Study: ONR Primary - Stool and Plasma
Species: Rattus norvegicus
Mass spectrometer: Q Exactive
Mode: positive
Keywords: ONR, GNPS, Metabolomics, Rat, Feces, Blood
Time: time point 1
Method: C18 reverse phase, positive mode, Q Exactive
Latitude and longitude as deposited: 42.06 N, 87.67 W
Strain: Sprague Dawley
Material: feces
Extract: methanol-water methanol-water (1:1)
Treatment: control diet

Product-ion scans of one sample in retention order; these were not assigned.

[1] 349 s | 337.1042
95.0861:6 141.0409:4 175.0138:5 213.1646:6 215.2657:4 219.1321:4 239.2381:4 265.1938:5 306.3190:4 319.2418:6 337.1044:100

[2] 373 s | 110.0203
55.0550:2 67.0550:14 67.9356:3 68.9434:4 72.9379:4 77.9994:4 81.0706:5 86.0071:5 87.0046:100 88.0049:5 90.9483:2 96.0098:19 97.0099:5 105.0037:5

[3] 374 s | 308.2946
50.0795:6 56.9658:6 57.0706:9 95.0865:8 104.1073:16 123.1178:7 167.0440:8 184.0739:22 268.1479:9 277.1530:12 308.2944:100

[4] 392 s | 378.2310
56.9657:3 135.1421:3 163.0759:5 243.0900:13 255.1215:4 261.1003:11 319.1941:34 337.2047:100 338.2072:11 355.2156:66 356.2178:5 378.2313:7

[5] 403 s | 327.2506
65.9788:5 95.0164:10 195.7649:6 201.0485:7 233.8545:6 251.8191:7 285.8890:7 323.7256:6 327.2499:100

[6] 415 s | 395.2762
123.1589:4 163.1977:5 174.1385:5 200.9607:4 207.0161:5 335.2552:23 337.1829:17 355.1922:17 395.2764:100

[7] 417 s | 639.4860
321.2097:30 339.2204:100 340.2237:8 357.2311:78 358.2345:6 362.2357:2 375.2413:10 380.2472:5 639.4864:9

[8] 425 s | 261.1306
149.1336:8 203.9122:8 243.2113:10 261.1310:100

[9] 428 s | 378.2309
206.0443:3 280.9175:4 337.2046:38 355.2155:100 356.2188:12 373.2254:19 378.2315:7

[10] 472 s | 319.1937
56.9655:14 59.0504:5 78.9256:5 230.7543:6 319.1938:100

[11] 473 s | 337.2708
131.0000:5 155.0002:5 167.0358:5 169.0161:6 170.9957:6 174.9903:12 185.0107:10 189.0055:27 203.0213:13 225.0416:10 234.0512:5 239.0581:6 254.1311:5 337.2712:100

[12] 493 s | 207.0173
115.9643:100 116.9721:5 133.9747:46 148.0869:3 149.0600:2 156.9906:7 165.1134:6 165.9910:10 184.0015:16

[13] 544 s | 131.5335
62.9298:25 78.9995:4 87.0045:10 88.0047:100 89.0025:17 97.0100:99 98.0076:22 106.0153:7 111.0204:5 113.9640:5 115.9643:25 116.9721:5 117.9598:5 121.9663:25

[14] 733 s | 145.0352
62.9298:2 84.9603:11 97.0080:9 102.9706:3 121.9664:11 122.0194:100 140.0299:2 145.0353:5
